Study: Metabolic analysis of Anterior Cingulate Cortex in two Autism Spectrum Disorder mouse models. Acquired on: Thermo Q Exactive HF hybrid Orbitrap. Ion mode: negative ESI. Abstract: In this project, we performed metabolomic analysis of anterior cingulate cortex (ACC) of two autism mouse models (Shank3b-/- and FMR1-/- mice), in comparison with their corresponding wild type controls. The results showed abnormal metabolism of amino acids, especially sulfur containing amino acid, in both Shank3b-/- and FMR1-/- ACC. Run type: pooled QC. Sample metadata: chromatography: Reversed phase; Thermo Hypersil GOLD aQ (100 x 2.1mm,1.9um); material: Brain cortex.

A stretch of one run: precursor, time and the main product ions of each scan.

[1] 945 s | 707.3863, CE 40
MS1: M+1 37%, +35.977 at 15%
[58.076, 33]|[67.087, 28]|[81.037, 30]|[149.136, 33]|[155.901, 29]|[246.154, 38]|[302.298, 100]|[381.159, 59]|[513.783, 33]|[625.377, 35]

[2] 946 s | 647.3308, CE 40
[71.954, 11]|[78.959, 69]|[152.996, 26]|[229.074, 12]|[255.234, 100]|[302.285, 65]|[379.761, 13]|[391.226, 42]|[420.884, 12]|[478.133, 19]|[484.357, 14]|[647.329, 87]

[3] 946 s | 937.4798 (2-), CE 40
[255.182, 32]|[302.271, 42]|[302.307, 94]|[460.346, 36]|[864.519, 46]|[927.294, 39]|[937.473, 100]|[947.222, 35]|[1167.144, 36]|[1595.604, 41]

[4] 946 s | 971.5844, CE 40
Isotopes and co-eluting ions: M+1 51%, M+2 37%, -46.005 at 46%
[78.960, 30]|[110.128, 22]|[113.091, 21]|[114.860, 26]|[147.066, 22]|[277.232, 32]|[302.289, 100]|[341.296, 27]|[351.669, 24]|[357.156, 26]|[675.019, 29]|[911.567, 41]

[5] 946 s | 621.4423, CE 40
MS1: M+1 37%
[59.014, 83]|[80.969, 41]|[87.096, 42]|[181.918, 41]|[302.285, 100]|[318.843, 44]|[493.032, 47]|[531.800, 54]|[588.712, 51]

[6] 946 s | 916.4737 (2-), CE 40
[126.056, 4]|[142.051, 5]|[154.052, 3]|[208.822, 2]|[229.111, 2]|[283.266, 4]|[290.089, 22]|[302.304, 4]|[842.549, 4]|[916.474, 100]|[1542.854, 12]|[1543.853, 9]|[1560.555, 2]|[1826.170, 2]

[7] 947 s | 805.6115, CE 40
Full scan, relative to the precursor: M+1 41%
[70.921, 8]|[78.959, 100]|[96.970, 17]|[255.233, 21]|[302.272, 19]|[302.309, 21]|[355.343, 11]|[644.503, 35]|[670.519, 19]|[731.572, 20]

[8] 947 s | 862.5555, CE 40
[78.959, 27]|[113.927, 20]|[115.921, 95]|[130.945, 43]|[131.870, 26]|[253.215, 27]|[302.292, 100]|[549.489, 24]|[633.290, 24]

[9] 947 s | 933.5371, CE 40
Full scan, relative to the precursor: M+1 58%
[78.959, 49]|[208.759, 34]|[237.017, 32]|[302.291, 100]|[456.376, 32]

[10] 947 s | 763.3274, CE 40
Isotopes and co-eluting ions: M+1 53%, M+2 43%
[108.106, 10]|[274.882, 100]|[302.308, 28]|[501.096, 31]|[519.104, 25]|[596.961, 12]|[686.371, 12]

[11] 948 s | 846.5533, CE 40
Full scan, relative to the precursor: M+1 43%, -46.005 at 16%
[59.014, 32]|[78.959, 57]|[112.950, 31]|[113.082, 34]|[255.234, 96]|[281.249, 58]|[302.283, 100]|[379.021, 43]|[386.934, 36]|[391.269, 38]|[401.241, 37]|[532.789, 35]

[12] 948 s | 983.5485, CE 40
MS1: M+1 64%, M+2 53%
[73.938, 16]|[115.921, 100]|[130.945, 19]|[302.278, 49]|[302.316, 28]|[978.846, 16]

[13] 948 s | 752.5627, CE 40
[75.910, 31]|[160.918, 40]|[255.233, 79]|[302.298, 100]|[325.404, 35]

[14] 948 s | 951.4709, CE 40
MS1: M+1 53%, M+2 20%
[78.959, 96]|[278.838, 22]|[302.284, 100]|[349.776, 23]|[458.268, 25]|[632.197, 25]|[859.106, 24]|[932.734, 24]|[951.459, 84]

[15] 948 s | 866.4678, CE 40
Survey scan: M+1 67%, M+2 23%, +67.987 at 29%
[78.959, 94]|[115.921, 76]|[132.074, 25]|[142.863, 29]|[183.097, 32]|[240.195, 27]|[262.138, 30]|[283.264, 38]|[302.287, 100]|[618.561, 28]

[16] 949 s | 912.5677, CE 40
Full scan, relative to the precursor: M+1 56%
[78.959, 20]|[83.893, 21]|[149.984, 18]|[218.062, 19]|[234.199, 22]|[237.866, 20]|[302.289, 100]|[303.233, 27]|[350.973, 20]|[399.182, 21]|[912.555, 59]

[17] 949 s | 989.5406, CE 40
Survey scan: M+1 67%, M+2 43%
[73.071, 16]|[101.135, 13]|[288.683, 16]|[302.295, 41]|[318.897, 13]|[328.002, 15]|[337.916, 16]|[444.470, 14]|[501.093, 100]|[713.747, 14]|[727.301, 25]|[745.317, 24]|[908.179, 18]

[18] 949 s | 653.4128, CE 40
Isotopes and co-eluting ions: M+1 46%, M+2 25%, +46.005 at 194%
[64.943, 22]|[87.910, 23]|[115.879, 21]|[302.281, 100]|[409.190, 96]|[429.146, 25]|[461.508, 27]|[479.042, 23]|[482.027, 26]|[543.894, 24]|[639.007, 24]|[653.407, 53]

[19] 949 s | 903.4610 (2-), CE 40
[152.997, 17]|[198.733, 13]|[256.148, 13]|[302.279, 43]|[302.317, 22]|[572.716, 14]|[612.540, 14]|[666.485, 17]|[903.464, 100]|[1513.010, 13]

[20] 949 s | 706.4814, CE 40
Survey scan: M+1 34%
[58.943, 34]|[78.959, 98]|[119.933, 40]|[203.912, 31]|[208.753, 42]|[236.127, 32]|[255.234, 64]|[302.297, 100]|[365.339, 40]

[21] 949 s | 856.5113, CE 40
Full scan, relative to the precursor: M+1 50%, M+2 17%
[78.959, 100]|[152.996, 53]|[283.265, 51]|[299.726, 24]|[302.290, 97]|[399.651, 23]|[556.066, 26]|[713.892, 25]|[856.505, 54]

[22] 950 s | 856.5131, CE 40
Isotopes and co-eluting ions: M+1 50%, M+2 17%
[65.989, 27]|[78.959, 100]|[79.882, 23]|[147.175, 23]|[152.996, 59]|[283.265, 58]|[299.852, 31]|[302.301, 93]|[427.314, 31]|[742.591, 35]|[856.505, 69]

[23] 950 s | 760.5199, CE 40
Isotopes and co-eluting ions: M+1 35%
[78.959, 76]|[80.088, 21]|[152.996, 23]|[172.862, 24]|[255.235, 100]|[281.253, 22]|[302.274, 51]|[302.311, 48]|[331.193, 24]|[377.193, 25]|[391.225, 37]|[545.450, 24]|[546.463, 24]|[673.483, 62]

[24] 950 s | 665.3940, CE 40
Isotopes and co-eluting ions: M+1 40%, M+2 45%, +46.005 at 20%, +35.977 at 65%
[136.888, 27]|[172.816, 29]|[202.042, 31]|[228.217, 27]|[302.306, 100]|[421.173, 34]|[651.361, 34]

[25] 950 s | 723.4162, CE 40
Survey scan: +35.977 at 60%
[75.066, 21]|[78.960, 22]|[154.841, 20]|[183.039, 22]|[262.927, 22]|[302.273, 62]|[411.704, 25]|[479.195, 100]|[494.822, 21]

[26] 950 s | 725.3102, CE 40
[75.070, 25]|[137.048, 25]|[154.181, 25]|[176.798, 24]|[176.932, 24]|[202.957, 27]|[260.888, 25]|[302.292, 100]|[707.417, 40]|[725.303, 60]

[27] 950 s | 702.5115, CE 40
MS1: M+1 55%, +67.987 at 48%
[57.992, 11]|[61.988, 12]|[78.959, 25]|[101.129, 11]|[132.154, 10]|[148.943, 10]|[255.234, 100]|[302.296, 31]|[356.800, 11]|[368.178, 12]|[702.501, 21]

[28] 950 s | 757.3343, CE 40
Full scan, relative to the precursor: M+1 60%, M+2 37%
[79.897, 7]|[115.921, 100]|[130.945, 45]|[155.103, 8]|[302.313, 18]|[704.519, 8]

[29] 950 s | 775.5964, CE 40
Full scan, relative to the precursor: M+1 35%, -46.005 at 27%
[78.959, 100]|[157.998, 11]|[168.044, 26]|[302.303, 39]|[454.435, 14]|[715.572, 58]

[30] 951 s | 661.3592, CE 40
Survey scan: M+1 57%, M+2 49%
[51.558, 19]|[55.162, 19]|[56.792, 19]|[172.454, 26]|[302.300, 100]|[319.951, 21]|[574.279, 23]

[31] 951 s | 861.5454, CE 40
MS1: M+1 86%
[115.921, 100]|[130.945, 65]|[130.988, 17]|[147.080, 19]|[302.301, 47]|[568.395, 20]|[570.812, 21]

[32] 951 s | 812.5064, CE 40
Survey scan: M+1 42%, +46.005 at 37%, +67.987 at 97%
[71.077, 35]|[78.959, 100]|[281.249, 76]|[302.310, 55]|[351.114, 38]

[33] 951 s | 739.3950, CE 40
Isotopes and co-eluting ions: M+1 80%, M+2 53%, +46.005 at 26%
[52.049, 25]|[265.115, 32]|[302.287, 100]|[587.508, 30]

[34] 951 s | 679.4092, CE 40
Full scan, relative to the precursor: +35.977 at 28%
[54.009, 34]|[67.915, 43]|[92.070, 34]|[101.136, 43]|[144.826, 47]|[252.267, 38]|[294.870, 36]|[302.281, 100]|[302.315, 48]|[302.807, 45]|[542.652, 47]

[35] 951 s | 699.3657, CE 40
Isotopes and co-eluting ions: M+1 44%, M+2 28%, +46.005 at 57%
[72.881, 9]|[152.816, 10]|[299.884, 10]|[302.275, 27]|[302.315, 15]|[363.150, 12]|[395.178, 28]|[423.117, 19]|[455.143, 26]|[535.893, 12]|[639.396, 19]|[699.364, 100]

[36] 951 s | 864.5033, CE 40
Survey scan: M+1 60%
[78.959, 13]|[80.965, 4]|[115.921, 100]|[130.945, 45]|[196.038, 8]|[236.031, 4]|[255.234, 5]|[283.265, 4]|[302.276, 9]|[303.672, 4]|[502.289, 4]|[622.031, 4]|[756.041, 5]

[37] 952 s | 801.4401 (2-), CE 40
[111.688, 38]|[202.967, 48]|[302.275, 100]|[302.315, 92]|[362.170, 40]|[1167.740, 51]|[1542.854, 64]

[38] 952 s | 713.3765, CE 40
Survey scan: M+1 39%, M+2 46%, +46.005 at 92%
[59.061, 23]|[76.894, 25]|[111.971, 27]|[185.954, 27]|[302.305, 100]|[390.464, 28]|[473.006, 31]|[508.824, 31]|[618.491, 33]|[713.384, 66]

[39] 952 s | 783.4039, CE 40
[77.977, 36]|[116.929, 100]|[138.008, 41]|[172.954, 38]|[184.113, 40]|[302.288, 96]|[336.328, 37]|[387.810, 40]|[485.236, 36]|[488.431, 39]|[765.373, 58]

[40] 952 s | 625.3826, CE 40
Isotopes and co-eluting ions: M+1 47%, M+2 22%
[210.956, 6]|[363.150, 32]|[365.129, 8]|[381.160, 100]|[625.383, 23]

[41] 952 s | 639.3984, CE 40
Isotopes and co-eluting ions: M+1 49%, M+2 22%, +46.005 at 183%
[224.970, 5]|[302.263, 3]|[302.306, 6]|[363.149, 30]|[379.143, 5]|[395.175, 100]|[639.400, 34]

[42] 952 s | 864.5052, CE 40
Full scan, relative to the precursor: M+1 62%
[78.959, 12]|[100.934, 6]|[115.921, 100]|[130.945, 43]|[196.038, 5]|[249.013, 4]|[281.733, 4]|[302.277, 14]|[536.299, 6]|[646.534, 5]|[676.890, 4]|[715.489, 4]

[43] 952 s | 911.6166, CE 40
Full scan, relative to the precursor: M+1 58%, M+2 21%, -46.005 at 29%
[302.309, 100]|[607.368, 42]|[851.601, 54]

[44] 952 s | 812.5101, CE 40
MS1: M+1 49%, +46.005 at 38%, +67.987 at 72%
[67.928, 21]|[78.960, 37]|[112.004, 21]|[129.904, 32]|[132.859, 26]|[255.232, 26]|[281.249, 34]|[283.265, 35]|[302.298, 100]|[513.100, 27]|[812.510, 27]

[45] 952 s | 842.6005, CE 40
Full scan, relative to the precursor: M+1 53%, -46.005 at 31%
[78.959, 35]|[99.876, 21]|[112.009, 17]|[113.842, 17]|[150.190, 18]|[255.234, 100]|[302.269, 45]|[302.311, 62]|[305.249, 34]|[413.449, 21]

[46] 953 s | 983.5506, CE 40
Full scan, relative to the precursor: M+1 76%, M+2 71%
[115.921, 100]|[124.137, 9]|[130.945, 32]|[152.953, 10]|[302.269, 13]|[302.303, 20]|[713.770, 10]|[899.103, 13]

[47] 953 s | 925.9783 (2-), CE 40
[133.641, 31]|[145.891, 37]|[191.584, 33]|[244.731, 35]|[256.477, 40]|[302.271, 40]|[302.304, 60]|[681.356, 45]|[925.967, 100]|[1143.249, 37]|[1553.548, 47]

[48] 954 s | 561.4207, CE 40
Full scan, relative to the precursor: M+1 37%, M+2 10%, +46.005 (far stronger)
[73.071, 8]|[214.844, 7]|[302.278, 14]|[360.948, 9]|[397.245, 7]|[532.843, 8]|[561.420, 100]

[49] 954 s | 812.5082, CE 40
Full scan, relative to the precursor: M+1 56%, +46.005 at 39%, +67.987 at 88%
[106.076, 18]|[110.891, 21]|[205.756, 22]|[255.234, 22]|[267.876, 20]|[281.250, 31]|[296.726, 21]|[302.293, 100]|[812.515, 25]

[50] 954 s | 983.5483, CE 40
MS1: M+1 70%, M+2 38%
[71.542, 12]|[115.921, 100]|[302.304, 26]|[789.374, 16]

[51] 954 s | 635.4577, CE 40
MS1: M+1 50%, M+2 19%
[59.014, 79]|[64.069, 40]|[119.937, 37]|[176.967, 34]|[198.953, 33]|[302.281, 100]

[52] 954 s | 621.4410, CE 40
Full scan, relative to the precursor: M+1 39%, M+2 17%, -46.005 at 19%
[56.596, 38]|[59.014, 52]|[248.392, 44]|[278.193, 47]|[302.302, 100]

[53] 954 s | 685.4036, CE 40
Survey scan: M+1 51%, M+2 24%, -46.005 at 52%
[210.956, 5]|[302.281, 8]|[363.150, 34]|[365.128, 6]|[381.160, 100]|[423.114, 3]|[441.124, 5]|[459.137, 4]|[625.383, 52]

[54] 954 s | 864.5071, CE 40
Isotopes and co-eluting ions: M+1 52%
[78.959, 7]|[115.921, 100]|[130.945, 43]|[283.266, 4]|[302.304, 14]|[463.272, 4]|[537.680, 4]|[738.534, 4]

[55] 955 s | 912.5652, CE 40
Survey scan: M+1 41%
[66.901, 22]|[78.959, 54]|[149.125, 28]|[178.909, 26]|[302.297, 100]|[912.566, 44]

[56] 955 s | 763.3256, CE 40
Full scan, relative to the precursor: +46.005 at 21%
[125.870, 15]|[274.882, 100]|[302.305, 56]|[320.758, 14]|[404.418, 16]|[501.093, 28]|[519.102, 22]|[613.601, 17]|[642.684, 16]

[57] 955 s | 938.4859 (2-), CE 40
[156.372, 42]|[170.758, 36]|[265.792, 39]|[290.089, 38]|[302.274, 85]|[302.313, 82]|[310.596, 35]|[938.482, 100]|[1027.482, 48]|[1451.683, 46]

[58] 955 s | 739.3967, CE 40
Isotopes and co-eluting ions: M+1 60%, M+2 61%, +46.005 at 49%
[64.947, 31]|[73.069, 40]|[174.969, 32]|[281.250, 43]|[302.293, 100]

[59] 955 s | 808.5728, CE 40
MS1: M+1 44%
[78.959, 36]|[125.001, 21]|[152.996, 7]|[163.017, 4]|[179.013, 3]|[255.234, 100]|[255.265, 4]|[302.279, 7]|[419.258, 22]|[647.461, 5]|[673.483, 21]|[702.502, 4]|[732.552, 5]

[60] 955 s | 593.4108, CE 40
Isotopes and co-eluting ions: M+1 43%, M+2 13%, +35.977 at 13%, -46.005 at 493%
[83.009, 47]|[102.798, 40]|[150.506, 45]|[302.269, 88]|[302.308, 100]

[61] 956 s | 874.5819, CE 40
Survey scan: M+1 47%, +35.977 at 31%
[78.959, 27]|[80.950, 25]|[99.909, 29]|[141.018, 100]|[302.277, 94]|[398.889, 25]

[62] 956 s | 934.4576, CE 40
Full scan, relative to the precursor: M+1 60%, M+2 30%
[78.959, 77]|[79.873, 37]|[302.270, 100]|[302.313, 93]|[359.202, 45]|[454.915, 36]

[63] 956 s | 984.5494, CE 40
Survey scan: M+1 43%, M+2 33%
[89.905, 18]|[90.968, 21]|[115.921, 100]|[130.944, 45]|[134.103, 20]|[302.308, 71]|[320.291, 21]

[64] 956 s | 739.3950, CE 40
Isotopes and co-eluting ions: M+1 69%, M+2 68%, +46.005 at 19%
[57.015, 24]|[68.992, 25]|[96.966, 24]|[302.278, 100]|[302.319, 54]|[344.952, 25]|[355.768, 25]|[389.991, 29]|[418.019, 27]

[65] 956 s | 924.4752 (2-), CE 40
[133.298, 27]|[201.270, 27]|[302.306, 100]|[544.340, 30]

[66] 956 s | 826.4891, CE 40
[78.959, 43]|[191.892, 40]|[283.265, 40]|[302.297, 100]

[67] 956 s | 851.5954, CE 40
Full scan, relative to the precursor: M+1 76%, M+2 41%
[172.947, 12]|[180.950, 12]|[290.728, 12]|[299.006, 15]|[302.275, 28]|[302.315, 25]|[363.150, 33]|[437.166, 21]|[524.533, 16]|[591.340, 28]|[607.371, 100]|[851.589, 52]

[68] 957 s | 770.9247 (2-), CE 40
[116.929, 23]|[255.234, 100]|[256.240, 16]|[281.250, 23]|[290.091, 17]|[302.285, 29]|[308.296, 11]|[309.280, 14]|[438.146, 18]|[718.542, 38]|[719.543, 15]|[720.548, 12]|[770.929, 16]|[835.287, 34]

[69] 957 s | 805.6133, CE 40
[78.959, 100]|[96.970, 27]|[255.234, 22]|[302.272, 54]|[302.315, 42]|[426.918, 20]|[444.039, 19]|[644.499, 25]|[655.054, 19]|[670.528, 19]|[714.979, 19]|[729.602, 22]

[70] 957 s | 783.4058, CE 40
[115.921, 45]|[116.929, 100]|[201.834, 27]|[302.281, 81]

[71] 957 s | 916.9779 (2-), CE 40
[126.056, 9]|[138.056, 5]|[142.051, 8]|[150.057, 4]|[154.051, 9]|[290.088, 43]|[291.093, 5]|[302.307, 5]|[308.297, 4]|[843.556, 4]|[916.974, 100]|[1543.856, 16]|[1544.879, 19]|[1545.861, 9]

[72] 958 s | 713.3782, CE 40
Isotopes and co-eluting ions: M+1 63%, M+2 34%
[101.135, 35]|[214.191, 38]|[302.302, 80]|[713.382, 100]

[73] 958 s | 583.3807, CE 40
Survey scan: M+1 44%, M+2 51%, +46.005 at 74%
[60.066, 46]|[129.895, 46]|[152.858, 45]|[270.927, 45]|[302.274, 83]|[302.311, 100]|[397.012, 55]

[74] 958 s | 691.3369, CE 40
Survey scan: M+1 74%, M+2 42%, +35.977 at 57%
[108.014, 30]|[191.013, 26]|[255.236, 29]|[256.238, 31]|[302.297, 100]|[455.236, 29]|[667.777, 29]

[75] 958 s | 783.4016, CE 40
[59.983, 40]|[101.128, 42]|[112.150, 41]|[115.921, 80]|[116.929, 100]|[118.841, 53]|[143.141, 46]|[210.252, 45]|[302.304, 94]

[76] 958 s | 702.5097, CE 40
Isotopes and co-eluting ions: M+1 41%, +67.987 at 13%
[78.959, 22]|[86.984, 9]|[102.139, 9]|[105.929, 9]|[255.234, 100]|[266.125, 12]|[302.294, 44]|[403.748, 12]|[577.576, 11]|[702.512, 16]

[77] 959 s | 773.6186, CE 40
[65.932, 35]|[73.066, 33]|[78.959, 68]|[98.873, 36]|[197.790, 35]|[281.247, 70]|[302.279, 100]|[486.702, 43]|[534.920, 36]|[773.617, 75]

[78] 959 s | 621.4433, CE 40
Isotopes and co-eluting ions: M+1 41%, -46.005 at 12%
[59.014, 34]|[78.959, 41]|[110.897, 32]|[123.840, 32]|[302.310, 100]

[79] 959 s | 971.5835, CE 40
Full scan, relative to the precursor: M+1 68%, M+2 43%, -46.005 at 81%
[95.085, 31]|[101.136, 31]|[222.893, 34]|[302.280, 100]|[302.317, 56]|[348.755, 37]|[418.246, 40]|[911.564, 41]

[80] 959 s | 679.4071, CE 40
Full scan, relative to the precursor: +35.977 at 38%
[52.640, 42]|[74.070, 34]|[80.789, 34]|[84.722, 42]|[87.250, 36]|[134.198, 31]|[151.555, 31]|[302.301, 100]|[531.521, 38]

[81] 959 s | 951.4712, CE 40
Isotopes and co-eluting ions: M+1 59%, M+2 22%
[78.959, 100]|[158.840, 15]|[194.064, 17]|[245.977, 16]|[268.833, 19]|[283.264, 48]|[302.284, 60]|[473.154, 16]|[477.058, 18]|[951.468, 100]

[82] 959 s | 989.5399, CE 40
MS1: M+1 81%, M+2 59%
[255.734, 12]|[302.284, 40]|[303.821, 12]|[316.830, 15]|[384.356, 14]|[501.092, 100]|[727.302, 17]|[745.312, 36]|[886.523, 14]

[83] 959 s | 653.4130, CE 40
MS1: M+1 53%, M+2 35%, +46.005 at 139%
[302.268, 31]|[302.308, 42]|[409.191, 100]|[653.406, 56]

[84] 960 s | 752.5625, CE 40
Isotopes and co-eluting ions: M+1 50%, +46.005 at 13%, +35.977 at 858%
[78.959, 33]|[178.911, 29]|[255.232, 100]|[292.859, 33]|[302.275, 86]|[302.315, 71]|[428.190, 34]|[531.340, 34]

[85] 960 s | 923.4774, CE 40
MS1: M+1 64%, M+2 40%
[78.959, 44]|[193.081, 18]|[302.294, 100]|[449.950, 21]|[581.217, 26]|[878.370, 24]

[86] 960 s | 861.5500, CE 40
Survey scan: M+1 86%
[69.097, 21]|[78.959, 41]|[115.921, 29]|[302.291, 100]|[577.304, 33]

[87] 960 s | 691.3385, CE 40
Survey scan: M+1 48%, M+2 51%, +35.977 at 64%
[103.860, 32]|[205.896, 40]|[253.765, 43]|[261.844, 42]|[302.297, 100]|[429.882, 42]|[499.898, 44]

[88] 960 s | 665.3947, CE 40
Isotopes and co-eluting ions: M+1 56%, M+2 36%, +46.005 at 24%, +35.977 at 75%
[223.847, 50]|[260.037, 51]|[302.272, 100]|[302.311, 100]|[315.784, 43]|[341.926, 43]|[421.173, 44]|[651.379, 60]|[665.391, 75]

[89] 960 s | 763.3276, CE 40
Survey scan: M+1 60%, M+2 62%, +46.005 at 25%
[72.974, 15]|[74.019, 16]|[157.993, 16]|[274.881, 100]|[302.270, 35]|[302.311, 40]|[501.092, 36]|[519.098, 36]

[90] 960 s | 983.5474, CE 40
[80.956, 12]|[115.921, 100]|[130.945, 36]|[302.297, 48]

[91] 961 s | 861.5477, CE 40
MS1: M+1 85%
[111.126, 33]|[115.921, 54]|[302.286, 100]|[400.211, 31]|[478.266, 31]|[505.899, 41]|[555.164, 36]
